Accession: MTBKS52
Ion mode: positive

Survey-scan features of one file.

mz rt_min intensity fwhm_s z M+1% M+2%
128.956 3.15 4.8e1 20 - - -
886.156 3.16 2.0e1 5 - - -
700.096 3.19 3.7e1 3 - - -
223.107 3.19 2.6e1 3 - - -
111.022 3.19 2.3e1 5 - - -
192.061 3.20 2.4e1 3 - - -
406.114 3.23 3.8e1 3 - - -
158.084 3.23 1.5e1 4 - - -
787.138 3.24 6.1e1 3 - - -
177.059 3.24 2.2e1 4 - - -
166.088 3.25 2.0e1 3 - - -
114.978 3.26 1.5e1 3 - - -
743.150 3.27 4.2e1 5 - - -
390.172 3.27 1.3e1 5 - - -
186.957 3.28 2.9e1 10 - - -
158.006 3.29 3.1e1 7 - - -
360.213 3.31 2.4e1 2 - - -
277.117 3.32 2.4e1 3 - - -
130.009 3.32 1.3e1 4 - - -
111.025 3.33 2.4e1 14 - - -
446.168 3.33 1.3e1 4 - - -
227.161 3.35 1.6e1 4 - - -
263.136 3.36 2.8e1 3 - - -
222.118 3.36 1.3e1 4 - - -
112.021 3.37 1.5e1 4 - - -
127.080 3.37 1.6e1 4 - - -
347.118 3.38 2.2e1 4 - - -
581.121 3.39 2.9e1 3 - - -
435.159 3.40 1.4e1 4 - - -
130.971 3.41 6.1e1 78 - - -
102.022 3.41 1.7e1 5 - - -
600.125 3.41 1.3e1 5 - - -
552.226 3.42 2.8e1 3 - - -
568.073 3.42 2.7e1 3 - - -
147.048 3.42 5.3e1 5 - - -
339.104 3.43 1.6e1 3 - - -
114.978 3.44 1.4e1 4 - - -
186.957 3.46 2.6e1 5 - - -
661.070 3.46 1.3e1 4 - - -
169.978 3.48 1.3e1 3 - - -
128.957 3.49 4.8e1 11 - - -
473.239 3.49 2.0e1 3 - - -
583.129 3.50 6.2e1 3 - - -
130.013 3.50 1.6e1 11 - - -
111.988 3.52 1.7e1 15 - - -
102.017 3.53 1.8e1 5 - - -
433.199 3.53 1.6e1 4 - - -
594.757 3.54 2.6e1 3 2 79 -
376.158 3.54 1.3e1 4 - - -
334.024 3.55 5.8e1 2 - - -
743.148 3.55 5.8e1 3 - - -
117.095 3.55 4.8e1 3 - - -
186.957 3.56 2.3e1 4 - - -
158.003 3.59 2.1e1 3 - - -
597.109 3.59 4.4e1 4 - - -
694.043 3.59 2.5e1 5 - - -
681.021 3.60 3.9e1 3 - - -
338.535 3.60 2.7e1 4 - - -
619.066 3.60 2.6e1 3 - - -
585.495 3.60 2.4e1 3 - - -
635.024 3.61 4.0e1 4 - - -
634.513 3.61 1.4e1 3 - - -
543.989 3.61 1.4e1 2 - - -
728.170 3.66 3.6e1 3 - - -
467.095 3.67 6.3e1 4 - - -
186.954 3.68 2.6e1 4 - - -
565.122 3.69 3.7e1 5 - - -
147.046 3.70 6.4e1 5 - - -
616.214 3.70 2.7e1 4 - - -
128.954 3.70 4.9e1 12 - - -
655.129 3.70 4.2e1 3 - - -
773.152 3.71 5.7e1 3 - - -
263.137 3.71 3.1e1 5 - - -
744.146 3.71 2.0e1 2 - - -
580.100 3.71 1.3e1 2 - - -
652.131 3.72 1.6e1 3 - - -
141.964 3.75 3.9e1 23 - - -
757.139 3.75 1.8e1 7 - - -
128.958 3.75 4.9e1 11 - - -
158.006 3.77 3.4e1 12 - - -
265.149 3.78 7.6e1 3 - - -
743.146 3.78 6.8e1 6 - - -
451.100 3.78 3.3e1 3 - - -
345.202 3.78 2.4e1 3 - - -
186.958 3.79 2.9e1 10 - - -
332.207 3.79 1.9e1 3 - - -
607.565 3.80 5.6e1 6 - - -
582.655 3.80 4.9e1 3 - - -
1742.291 3.81 6.7e1 4 - - -
1216.110 3.81 4.7e1 5 - - -
423.154 3.81 4.4e1 3 - - -
1796.191 3.81 2.0e1 5 - - -
461.083 3.81 1.9e1 4 - - -
683.033 3.81 2.3e1 3 - - -
177.055 3.81 2.1e1 4 - - -
339.041 3.83 1.6e1 4 - - -
207.064 3.84 1.6e1 6 - - -
597.113 3.85 4.7e1 4 - - -
473.224 3.85 3.1e1 3 - - -
388.331 3.85 1.7e1 3 - - -
